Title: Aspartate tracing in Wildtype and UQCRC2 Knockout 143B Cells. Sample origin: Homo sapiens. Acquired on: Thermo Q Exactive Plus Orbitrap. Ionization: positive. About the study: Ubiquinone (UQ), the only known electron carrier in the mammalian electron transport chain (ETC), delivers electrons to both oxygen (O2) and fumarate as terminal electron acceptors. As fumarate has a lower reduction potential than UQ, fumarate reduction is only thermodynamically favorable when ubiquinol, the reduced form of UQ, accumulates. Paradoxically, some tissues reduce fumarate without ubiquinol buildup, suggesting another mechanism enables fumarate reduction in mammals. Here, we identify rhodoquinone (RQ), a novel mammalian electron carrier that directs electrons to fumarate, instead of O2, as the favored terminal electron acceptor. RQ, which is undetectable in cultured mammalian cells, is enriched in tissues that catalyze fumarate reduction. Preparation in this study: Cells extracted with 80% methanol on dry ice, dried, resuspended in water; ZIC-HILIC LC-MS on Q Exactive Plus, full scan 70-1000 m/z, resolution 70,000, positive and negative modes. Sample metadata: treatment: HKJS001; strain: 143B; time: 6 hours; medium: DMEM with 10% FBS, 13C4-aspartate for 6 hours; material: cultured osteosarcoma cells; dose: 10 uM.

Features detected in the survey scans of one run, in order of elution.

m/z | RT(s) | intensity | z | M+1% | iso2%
221.074 | 384 | 9.1e4 | - | - | -
182.048 | 384 | 8.9e4 | - | - | -
112.100 | 384 | 8.2e4 | - | - | -
227.154 | 384 | 3.8e4 | - | - | -
185.128 | 384 | 3.6e4 | - | - | -
151.112 | 384 | 3.0e4 | - | - | -
227.127 | 384 | 3.0e4 | - | - | -
182.009 | 385 | 6.1e4 | - | - | -
288.203 | 385 | 5.2e4 | - | - | -
160.133 | 385 | 2.8e4 | - | - | -
194.048 | 387 | 1.8e5 | - | - | -
171.157 | 387 | 5.6e4 | - | - | -
299.163 | 387 | 4.1e4 | - | - | -
101.071 | 387 | 3.5e4 | - | - | -
188.111 | 387 | 3.4e4 | - | - | -
126.128 | 387 | 3.3e4 | - | - | -
84.081 | 388 | 1.4e5 | - | - | -
148.076 | 388 | 5.0e4 | - | - | -
158.027 | 388 | 4.0e4 | - | - | -
82.066 | 388 | 3.8e4 | - | - | -
214.180 | 388 | 3.3e4 | - | - | -
186.222 | 388 | 3.2e4 | - | - | -
192.175 | 388 | 3.2e4 | - | - | -
257.074 | 390 | 9.6e4 | - | - | -
204.086 | 390 | 8.1e4 | - | - | -
373.137 | 390 | 7.4e4 | - | - | -
181.122 | 390 | 5.2e4 | - | - | -
114.105 | 390 | 4.7e4 | - | - | -
186.076 | 390 | 4.7e4 | - | - | -
176.093 | 390 | 4.0e4 | - | - | -
209.068 | 390 | 4.0e4 | - | - | -
612.182 | 390 | 3.8e4 | - | - | -
202.122 | 390 | 3.2e4 | - | - | -
212.086 | 391 | 2.1e5 | - | - | -
162.050 | 391 | 2.1e5 | - | - | -
244.079 | 391 | 1.8e5 | - | - | -
488.394 | 391 | 1.5e5 | 1 | 40 | -
356.217 | 391 | 6.0e4 | - | - | -
244.094 | 391 | 5.1e4 | - | - | -
500.296 | 391 | 4.7e4 | - | - | -
355.111 | 391 | 4.7e4 | - | - | -
761.586 | 391 | 4.5e4 | - | - | -
249.185 | 391 | 4.5e4 | - | - | -
220.169 | 391 | 4.0e4 | - | - | -
165.091 | 391 | 3.8e4 | - | - | -
373.125 | 391 | 3.6e4 | - | - | -
157.170 | 391 | 3.3e4 | - | - | -
213.184 | 391 | 2.9e4 | - | - | -
212.084 | 393 | 2.5e5 | - | - | -
257.134 | 393 | 8.4e4 | - | - | -
389.345 | 393 | 7.8e4 | - | - | -
273.048 | 393 | 7.7e4 | - | - | -
256.059 | 393 | 7.2e4 | - | - | -
215.158 | 393 | 7.1e4 | - | - | -
279.116 | 393 | 6.2e4 | - | - | -
195.138 | 393 | 5.3e4 | - | - | -
224.106 | 393 | 5.1e4 | - | - | -
330.072 | 393 | 4.1e4 | - | - | -
222.116 | 393 | 4.1e4 | - | - | -
385.093 | 393 | 4.0e4 | - | - | -
310.176 | 393 | 3.8e4 | - | - | -
283.263 | 393 | 2.7e4 | - | - | -
291.084 | 394 | 1.9e5 | - | - | -
374.213 | 394 | 1.8e5 | 1 | 22 | -
396.195 | 394 | 7.4e4 | - | - | -
320.143 | 394 | 5.6e4 | - | - | -
73.078 | 394 | 5.6e4 | - | - | -
171.141 | 394 | 5.2e4 | - | - | -
212.074 | 394 | 4.7e4 | - | - | -
418.176 | 394 | 4.5e4 | - | - | -
201.112 | 394 | 4.1e4 | - | - | -
273.139 | 394 | 3.9e4 | - | - | -
172.156 | 394 | 2.9e4 | - | - | -
222.108 | 396 | 2.4e5 | - | - | -
212.103 | 396 | 1.7e5 | - | - | -
298.161 | 396 | 1.6e5 | - | - | -
118.090 | 396 | 1.3e5 | - | - | -
313.066 | 396 | 1.3e5 | - | - | -
351.143 | 396 | 1.1e5 | - | - | -
205.086 | 396 | 1.1e5 | - | - | -
293.080 | 396 | 6.6e4 | - | - | -
272.147 | 396 | 6.3e4 | - | - | -
315.062 | 396 | 4.8e4 | - | - | -
524.154 | 396 | 4.7e4 | - | - | -
137.071 | 396 | 4.5e4 | - | - | -
447.160 | 396 | 3.7e4 | - | - | -
283.190 | 396 | 3.7e4 | - | - | -
212.116 | 396 | 3.6e4 | - | - | -
223.096 | 396 | 3.3e4 | - | - | -
195.088 | 396 | 2.9e4 | - | - | -
217.118 | 397 | 1.3e5 | - | - | -
128.107 | 397 | 8.1e4 | - | - | -
194.154 | 397 | 5.3e4 | - | - | -
166.072 | 397 | 5.0e4 | - | - | -
257.124 | 397 | 4.5e4 | - | - | -
260.053 | 397 | 3.7e4 | - | - | -
391.283 | 397 | 3.5e4 | - | - | -
157.079 | 399 | 2.2e5 | - | - | -
118.083 | 399 | 9.4e4 | - | - | -
212.112 | 399 | 5.6e4 | - | - | -
